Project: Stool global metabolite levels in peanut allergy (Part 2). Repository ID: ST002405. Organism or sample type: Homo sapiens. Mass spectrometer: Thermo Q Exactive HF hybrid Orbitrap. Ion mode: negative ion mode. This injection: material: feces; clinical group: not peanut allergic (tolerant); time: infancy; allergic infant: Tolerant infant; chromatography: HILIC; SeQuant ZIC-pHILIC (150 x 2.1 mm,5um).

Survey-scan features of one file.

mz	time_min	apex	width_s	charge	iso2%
253.1079	3.60	1.9e5	13	-	-
357.1917	3.60	1.8e5	11	-	-
305.1501	3.60	1.7e5	9	-	-
285.1706	3.60	1.7e5	18	-	-
429.2486	3.60	1.6e5	11	-	-
385.2233	3.60	1.5e5	17	-	-
114.0098	3.60	1.5e5	14	-	-
487.2361	3.60	1.4e5	6	-	-
381.2281	3.60	1.4e5	19	-	-
175.0271	3.60	1.2e5	11	-	-
107.8876	3.60	9.9e4	8	-	-
329.1030	3.60	7.3e4	13	-	-
138.5766	3.60	6.7e4	17	-	-
503.3374	3.60	6.5e4	11	-	-
86.3697	3.60	6.3e4	20	-	-
221.0830	3.60	5.9e4	13	-	-
196.0432	3.63	2.5e5	13	-	-
113.0018	3.63	2.3e5	11	-	-
237.1240	3.63	1.3e5	24	-	-
112.9582	3.63	1.2e5	14	-	-
113.0493	3.63	1.0e5	6	-	-
174.0224	3.66	1.8e5	13	-	-
116.0707	3.66	1.4e5	36	-	-
316.1875	3.69	2.7e5	49	-	-
251.1286	3.69	1.6e5	19	-	-
114.9352	3.69	1.2e5	9	-	-
209.0815	3.69	1.1e5	23	-	-
206.9963	3.72	1.8e5	15	-	-
130.0867	3.72	1.6e5	19	-	-
172.9904	3.72	1.3e5	6	-	-
134.0061	3.72	1.2e5	19	-	-
216.1236	3.72	1.2e5	16	-	-
123.9011	3.72	1.1e5	9	-	-
150.0964	3.72	8.3e4	6	-	-
259.1299	3.74	1.3e5	31	-	-
137.0234	3.74	1.0e5	9	-	-
133.0747	3.74	9.4e4	23	-	-
165.0928	3.74	7.9e4	10	-	-
299.1498	3.76	1.6e5	47	-	-
158.0814	3.76	1.0e5	4	-	-
